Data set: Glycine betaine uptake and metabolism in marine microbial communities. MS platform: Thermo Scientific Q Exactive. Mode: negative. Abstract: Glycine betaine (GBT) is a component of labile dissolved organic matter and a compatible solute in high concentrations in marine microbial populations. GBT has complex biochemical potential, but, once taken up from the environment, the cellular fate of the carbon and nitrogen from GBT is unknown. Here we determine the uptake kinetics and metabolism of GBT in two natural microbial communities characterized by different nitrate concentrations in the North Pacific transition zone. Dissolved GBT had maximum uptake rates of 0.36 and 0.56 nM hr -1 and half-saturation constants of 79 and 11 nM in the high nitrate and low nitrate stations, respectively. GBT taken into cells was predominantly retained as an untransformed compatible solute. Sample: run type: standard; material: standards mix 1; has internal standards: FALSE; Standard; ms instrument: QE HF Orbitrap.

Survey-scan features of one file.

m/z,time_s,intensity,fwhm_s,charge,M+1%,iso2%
61.027,1277,3.2e5,15,-,-,-
88.003,1277,2.5e5,41,-,-,-
85.028,1277,1.2e5,34,-,-,-
61.004,1278,3.7e5,28,-,-,-
96.969,1278,1.7e5,42,-,-,-
134.985,1279,4.8e5,12,-,-,-
90.009,1279,4.6e5,12,-,-,-
146.035,1279,3.2e5,11,-,-,-
119.024,1279,3.0e5,12,-,-,-
202.073,1279,2.7e5,13,-,-,-
120.019,1279,1.6e5,10,-,-,-
185.083,1279,1.5e5,9,-,-,-
215.074,1279,1.4e5,8,-,-,-
178.975,1279,1.3e5,8,-,-,-
200.957,1279,6.6e5,15,-,-,-
61.036,1279,2.5e5,27,-,-,-
191.057,1279,1.8e5,6,-,-,-
60.967,1280,4.0e5,9,-,-,-
142.962,1280,3.3e5,9,-,-,-
84.019,1280,1.7e5,9,-,-,-
262.908,1281,5.2e5,13,-,-,-
248.928,1281,4.4e5,12,-,-,-
141.965,1281,2.7e5,19,-,-,-
206.937,1281,2.4e5,16,-,-,-
210.059,1281,1.7e5,8,-,-,-
165.019,1281,1.1e5,7,-,-,-
222.915,1282,7.3e5,15,-,-,-
130.040,1282,6.9e5,10,-,-,-
328.879,1282,4.6e5,12,-,-,-
173.046,1282,2.9e5,14,-,-,-
150.030,1282,2.7e5,13,-,-,-
146.072,1282,2.6e5,9,-,-,-
144.056,1282,2.5e5,13,-,-,-
133.040,1282,2.5e5,12,-,-,-
135.055,1282,2.5e5,9,-,-,-
61.005,1282,2.4e5,4,-,-,-
94.029,1282,1.9e5,20,-,-,-
210.078,1282,1.8e5,10,-,-,-
196.935,1283,2.3e5,10,-,-,-
182.955,1284,6.0e5,11,-,-,-
378.874,1284,4.3e5,13,-,-,-
354.892,1284,2.4e5,12,-,-,-
251.421,1284,2.2e5,11,-,-,-
114.985,1284,2.0e5,20,-,-,-
220.950,1284,1.6e5,8,-,-,-
292.907,1284,1.6e5,5,-,-,-
247.931,1285,3.6e5,15,-,-,-
478.858,1285,2.5e5,10,-,-,-
288.920,1285,1.8e5,9,-,-,-
438.866,1286,3.9e5,10,-,-,-
394.851,1286,3.9e5,9,-,-,-
313.903,1286,3.0e5,11,-,-,-
230.947,1286,2.6e5,8,-,-,-
250.940,1286,2.2e5,8,-,-,-
346.888,1286,2.1e5,6,-,-,-
167.960,1287,5.4e5,11,-,-,-
372.894,1287,5.3e5,10,-,-,-
124.971,1287,3.9e5,7,-,-,-
458.859,1287,3.7e5,9,-,-,-
333.899,1287,3.5e5,8,-,-,-
462.868,1287,3.3e5,8,-,-,-
390.871,1287,3.3e5,10,-,-,-
390.372,1287,3.2e5,9,-,-,-
496.836,1287,3.1e5,7,-,-,-
450.842,1287,3.0e5,8,-,-,-
284.407,1287,2.8e5,8,-,-,-
463.849,1287,2.2e5,5,-,-,-
226.054,1287,2.1e5,51,-,-,-
323.899,1287,1.7e5,5,-,-,-
337.390,1287,5.6e5,10,-,-,-
291.895,1287,5.5e5,10,-,-,-
366.885,1287,3.5e5,8,-,-,-
168.961,1287,3.4e5,8,-,-,-
185.976,1287,2.9e5,9,-,-,-
270.943,1287,2.8e5,9,-,-,-
386.881,1287,2.7e5,9,-,-,-
412.886,1287,1.9e5,11,-,-,-
150.962,1288,4.6e5,12,-,-,-
84.990,1288,4.2e5,8,-,-,-
304.902,1288,4.1e5,10,-,-,-
431.868,1288,3.8e5,5,-,-,-
357.386,1288,3.4e5,9,-,-,-
227.979,1288,2.6e5,13,-,-,-
397.860,1289,5.2e5,6,-,-,-
568.835,1289,4.4e5,7,-,-,-
337.889,1289,4.2e5,8,-,-,-
410.867,1289,3.9e5,4,-,-,-
311.892,1289,3.8e5,8,-,-,-
376.907,1289,2.8e5,6,-,-,-
473.860,1289,2.1e5,4,-,-,-
758.753,1289,2.1e5,5,-,-,-
213.073,1289,1.7e5,55,-,-,-
480.853,1290,5.6e5,6,-,-,-
537.833,1290,4.2e5,6,-,-,-
306.922,1290,4.1e5,12,-,-,-
666.282,1290,4.0e5,4,-,-,-
707.769,1290,3.6e5,4,-,-,-
376.882,1290,3.4e5,5,-,-,-
165.973,1290,3.2e5,5,-,-,-
442.867,1290,3.1e5,7,-,-,-
468.856,1290,3.0e5,6,-,-,-
225.968,1290,2.9e5,7,-,-,-
399.871,1290,2.8e5,5,-,-,-
240.950,1290,2.5e5,12,-,-,-
277.925,1292,6.9e5,5,-,-,-
243.919,1292,6.3e5,4,-,-,-
103.029,1293,4.6e5,7,-,-,-
